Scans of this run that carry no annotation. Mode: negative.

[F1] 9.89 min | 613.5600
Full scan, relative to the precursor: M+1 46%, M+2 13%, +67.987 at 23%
m/z (Th)	283.265	284.269
intensity	100.0	14.0

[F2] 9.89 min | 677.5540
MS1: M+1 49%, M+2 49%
m/z (Th)	126.906
intensity	100.0

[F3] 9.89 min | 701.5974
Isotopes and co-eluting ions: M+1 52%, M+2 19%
m/z (Th)	305.003	312.291	313.296	314.299	426.282	456.271	457.272	476.274	496.284	497.276	516.289	517.294	540.270	641.573	642.576	643.578
intensity	7.4	93.7	24.1	3.1	2.6	3.9	3.6	9.2	8.0	2.2	12.7	4.3	3.5	100.0	53.5	15.5

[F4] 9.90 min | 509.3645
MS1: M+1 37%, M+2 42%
m/z (Th)	433.257
intensity	100.0

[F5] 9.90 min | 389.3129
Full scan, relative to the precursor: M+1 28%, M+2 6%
m/z (Th)	311.273	329.289
intensity	16.3	100.0

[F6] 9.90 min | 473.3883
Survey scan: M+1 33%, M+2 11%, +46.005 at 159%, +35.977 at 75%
m/z (Th)	112.981	126.906	219.088	387.277	457.356	473.386
intensity	20.6	15.4	24.3	26.1	26.5	100.0

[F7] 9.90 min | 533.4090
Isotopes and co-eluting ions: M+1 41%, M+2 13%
m/z (Th)	126.904	473.386	474.387	475.385
intensity	2.2	100.0	40.5	10.1

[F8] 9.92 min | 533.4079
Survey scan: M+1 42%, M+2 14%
m/z (Th)	126.905	473.386	474.389	475.386
intensity	5.0	100.0	47.9	9.2

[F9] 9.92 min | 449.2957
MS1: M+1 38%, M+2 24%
m/z (Th)	363.185	364.186	365.191	433.264	434.268
intensity	100.0	23.3	11.2	76.0	23.6

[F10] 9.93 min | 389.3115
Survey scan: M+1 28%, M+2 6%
m/z (Th)	329.288	330.295
intensity	100.0	67.1

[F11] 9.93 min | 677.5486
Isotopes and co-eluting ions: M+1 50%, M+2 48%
m/z (Th)	126.904
intensity	100.0

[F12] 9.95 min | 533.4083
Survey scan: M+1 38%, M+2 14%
m/z (Th)	126.905	473.386	473.411	474.387	475.364	475.391
intensity	4.4	100.0	3.4	37.0	3.6	9.0

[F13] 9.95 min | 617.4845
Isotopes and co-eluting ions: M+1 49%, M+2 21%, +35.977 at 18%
m/z (Th)	144.993	283.265	284.267	285.268	363.186	364.188	531.373	532.372	601.453	602.453	617.487
intensity	11.5	49.2	79.0	14.9	81.4	39.0	67.2	26.0	100.0	38.4	34.4

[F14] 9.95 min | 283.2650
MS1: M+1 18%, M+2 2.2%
m/z (Th)	265.252	283.265
intensity	0.8	100.0

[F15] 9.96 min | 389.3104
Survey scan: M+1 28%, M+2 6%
m/z (Th)	329.284	329.290	330.291
intensity	100.0	98.9	66.3

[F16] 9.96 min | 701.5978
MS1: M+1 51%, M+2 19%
m/z (Th)	305.005	312.291	313.295	426.279	456.269	476.276	496.280	516.288	540.273	641.574	642.576	643.574
intensity	3.4	26.9	8.0	3.2	4.1	4.9	3.7	4.1	2.4	100.0	45.4	15.0

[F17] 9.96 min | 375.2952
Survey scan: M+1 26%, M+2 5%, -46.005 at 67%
m/z (Th)	299.041
intensity	100.0

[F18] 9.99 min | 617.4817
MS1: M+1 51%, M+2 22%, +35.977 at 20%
m/z (Th)	283.264	284.263	363.187	364.183	531.372	532.374	533.368	601.450	602.427	602.449	603.454	617.479
intensity	21.7	23.7	97.6	26.1	100.0	35.6	22.1	82.6	20.2	39.9	16.2	39.9

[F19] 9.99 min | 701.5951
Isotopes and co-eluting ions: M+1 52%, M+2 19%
m/z (Th)	305.003	312.292	313.295	456.269	476.274	496.279	516.283	641.573	642.527	642.577	643.574
intensity	2.7	27.9	8.3	2.5	4.3	3.2	2.8	100.0	2.2	43.1	13.0

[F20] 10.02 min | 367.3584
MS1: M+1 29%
m/z (Th)	220.089	271.190	306.197	307.204	367.362
intensity	13.6	13.6	11.5	13.9	100.0

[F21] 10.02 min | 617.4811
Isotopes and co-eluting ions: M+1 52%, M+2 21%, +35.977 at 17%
m/z (Th)	126.906	285.271	363.184	364.185	467.231	531.372	532.373	601.427	601.454	602.447	603.462	617.479
intensity	31.7	17.2	100.0	24.7	18.9	96.0	57.3	25.6	91.2	50.7	18.1	63.9

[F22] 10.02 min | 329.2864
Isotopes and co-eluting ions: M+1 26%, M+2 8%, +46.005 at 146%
m/z (Th)	283.264	311.275	313.230	313.257	329.289
intensity	15.2	7.0	2.5	10.9	100.0

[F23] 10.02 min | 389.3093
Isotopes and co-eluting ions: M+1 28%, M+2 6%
m/z (Th)	311.276	329.288	330.287
intensity	33.3	100.0	49.0

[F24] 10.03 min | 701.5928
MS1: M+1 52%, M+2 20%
m/z (Th)	264.991	312.291	313.297	476.273	496.281	516.289	641.573	642.575	643.573	643.608
intensity	2.3	18.1	3.5	4.5	3.2	2.5	100.0	49.7	12.2	2.3

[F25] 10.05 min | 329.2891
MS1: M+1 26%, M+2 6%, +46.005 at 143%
m/z (Th)	283.263	295.248	311.275	313.257	329.289
intensity	27.4	4.8	17.9	10.4	100.0

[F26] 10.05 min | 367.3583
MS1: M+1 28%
m/z (Th)	306.201	367.359
intensity	17.5	100.0

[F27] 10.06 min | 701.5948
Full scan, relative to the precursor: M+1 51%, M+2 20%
m/z (Th)	216.988	312.290	313.294	456.271	476.276	496.285	497.283	516.288	641.573	642.576	643.578
intensity	2.0	23.4	5.1	2.3	2.5	3.2	2.9	4.1	100.0	42.0	14.3

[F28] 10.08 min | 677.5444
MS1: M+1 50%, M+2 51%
m/z (Th)	112.986	126.905
intensity	36.5	100.0

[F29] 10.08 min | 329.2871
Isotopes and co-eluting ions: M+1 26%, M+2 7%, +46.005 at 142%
m/z (Th)	283.262	284.271	311.277	313.258	329.288
intensity	8.5	3.3	10.5	15.4	100.0

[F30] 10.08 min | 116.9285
m/z (Th)	116.930
intensity	100.0

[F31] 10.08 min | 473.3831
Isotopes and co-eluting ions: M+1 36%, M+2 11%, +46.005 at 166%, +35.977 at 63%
m/z (Th)	219.089	457.353	473.385
intensity	13.4	12.4	100.0

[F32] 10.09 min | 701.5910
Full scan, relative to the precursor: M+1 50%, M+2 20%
m/z (Th)	264.986	312.290	313.295	476.278	496.283	516.288	641.572	642.576	643.575
intensity	2.1	19.2	2.3	3.0	3.0	3.3	100.0	43.8	8.7

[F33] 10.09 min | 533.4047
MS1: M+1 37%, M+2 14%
m/z (Th)	126.904	473.386	474.351	474.388	475.381
intensity	2.1	100.0	2.4	37.4	6.2

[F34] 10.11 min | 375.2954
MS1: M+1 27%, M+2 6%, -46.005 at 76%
m/z (Th)	198.089	330.339
intensity	100.0	84.5

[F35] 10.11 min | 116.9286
m/z (Th)	100.926	116.929
intensity	29.2	100.0

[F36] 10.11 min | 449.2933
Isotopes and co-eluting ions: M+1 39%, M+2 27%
m/z (Th)	363.187	364.184	433.263	434.267
intensity	100.0	41.1	81.7	26.4

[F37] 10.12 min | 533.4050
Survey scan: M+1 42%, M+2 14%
m/z (Th)	126.903	473.385	474.386	475.387
intensity	2.6	100.0	37.7	6.0

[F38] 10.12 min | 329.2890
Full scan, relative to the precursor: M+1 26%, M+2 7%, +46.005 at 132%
m/z (Th)	220.147	283.266	284.259	284.270	311.277	313.257	314.260	329.289
intensity	2.2	6.8	2.7	2.3	7.0	7.9	3.2	100.0

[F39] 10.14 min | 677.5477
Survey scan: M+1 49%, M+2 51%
m/z (Th)	126.905
intensity	100.0

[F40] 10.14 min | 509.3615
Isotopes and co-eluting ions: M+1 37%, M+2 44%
m/z (Th)	101.063	363.186
intensity	78.9	100.0

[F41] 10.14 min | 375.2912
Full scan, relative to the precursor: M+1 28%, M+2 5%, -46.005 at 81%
m/z (Th)	111.047
intensity	100.0

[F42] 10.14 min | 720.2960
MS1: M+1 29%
m/z (Th)	126.905	284.295	312.291	313.295	328.286	329.290
intensity	63.5	98.1	100.0	54.5	54.5	26.3

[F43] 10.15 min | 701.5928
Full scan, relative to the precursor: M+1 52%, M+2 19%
m/z (Th)	305.006	312.291	313.294	476.278	496.284	497.284	516.287	641.573	642.576	643.577
intensity	2.2	17.7	5.4	3.3	2.0	2.0	3.4	100.0	61.4	16.1

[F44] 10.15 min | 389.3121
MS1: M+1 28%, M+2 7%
m/z (Th)	329.287
intensity	100.0

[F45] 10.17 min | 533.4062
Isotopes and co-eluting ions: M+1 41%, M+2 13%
m/z (Th)	126.906	219.089	473.385	474.387	475.382
intensity	2.1	2.4	100.0	32.2	4.9

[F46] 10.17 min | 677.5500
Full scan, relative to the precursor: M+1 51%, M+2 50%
m/z (Th)	126.904
intensity	100.0

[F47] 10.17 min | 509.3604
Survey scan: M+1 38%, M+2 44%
m/z (Th)	126.906	363.181
intensity	82.9	100.0

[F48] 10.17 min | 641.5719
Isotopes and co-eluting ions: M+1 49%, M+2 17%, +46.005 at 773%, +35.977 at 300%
m/z (Th)	161.101	641.572
intensity	35.0	100.0

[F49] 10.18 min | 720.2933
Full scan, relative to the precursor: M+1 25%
m/z (Th)	126.906	284.284	284.298	312.290	313.296	328.286
intensity	49.0	30.1	75.1	100.0	68.0	38.6

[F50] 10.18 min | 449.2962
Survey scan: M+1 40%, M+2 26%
m/z (Th)	363.184	364.184	365.174	365.188	433.262	434.266	435.256
intensity	100.0	22.2	4.9	6.5	25.4	6.7	4.7

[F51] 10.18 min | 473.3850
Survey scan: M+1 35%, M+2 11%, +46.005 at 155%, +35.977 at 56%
m/z (Th)	387.273	473.386
intensity	6.4	100.0

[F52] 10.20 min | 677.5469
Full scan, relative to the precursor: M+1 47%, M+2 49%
m/z (Th)	126.906
intensity	100.0

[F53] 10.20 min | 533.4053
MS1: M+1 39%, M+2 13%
m/z (Th)	126.904	473.385	474.389	475.387
intensity	2.5	100.0	39.7	9.2

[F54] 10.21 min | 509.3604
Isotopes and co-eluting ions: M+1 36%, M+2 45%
m/z (Th)	178.085	433.249	433.263
intensity	45.5	48.9	100.0

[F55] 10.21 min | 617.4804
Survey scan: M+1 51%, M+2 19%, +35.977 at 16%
m/z (Th)	126.907	363.184	364.186	531.373	532.374	532.380	581.644	601.451	602.452	603.449	617.479
intensity	17.4	100.0	48.4	83.1	27.5	27.7	8.9	99.3	17.4	14.5	27.2

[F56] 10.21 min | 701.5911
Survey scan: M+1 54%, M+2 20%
m/z (Th)	312.291	313.296	456.271	476.280	496.286	516.286	641.571	642.575	643.572
intensity	19.5	5.2	2.7	5.8	2.5	3.8	100.0	58.7	15.8

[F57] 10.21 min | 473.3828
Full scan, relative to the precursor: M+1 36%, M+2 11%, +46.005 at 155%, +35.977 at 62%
m/z (Th)	216.995	219.086	387.270	412.211	457.358	473.384
intensity	11.0	26.2	9.2	8.7	11.2	100.0

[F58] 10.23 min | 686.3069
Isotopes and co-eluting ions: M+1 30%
m/z (Th)	147.101	312.290	476.258	496.289	622.666	641.571	642.574	684.260
intensity	5.3	31.2	4.6	5.8	4.2	100.0	33.3	3.9

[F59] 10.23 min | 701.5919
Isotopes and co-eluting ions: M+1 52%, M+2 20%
m/z (Th)	312.291	313.293	456.272	476.278	496.278	516.294	540.270	641.573	642.575	643.573
intensity	32.2	6.2	2.7	3.1	3.9	3.5	3.7	100.0	52.9	12.0

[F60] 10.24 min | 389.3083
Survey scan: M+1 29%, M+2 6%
m/z (Th)	329.288
intensity	100.0

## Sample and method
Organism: Asparagopsis taxiformis
Instrument: Bruker timsTOF
Sample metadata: time: Winter; sampling year: 2021; material: gametophyte thalli; site: Shikmona; month: 12; sample source: sample
Data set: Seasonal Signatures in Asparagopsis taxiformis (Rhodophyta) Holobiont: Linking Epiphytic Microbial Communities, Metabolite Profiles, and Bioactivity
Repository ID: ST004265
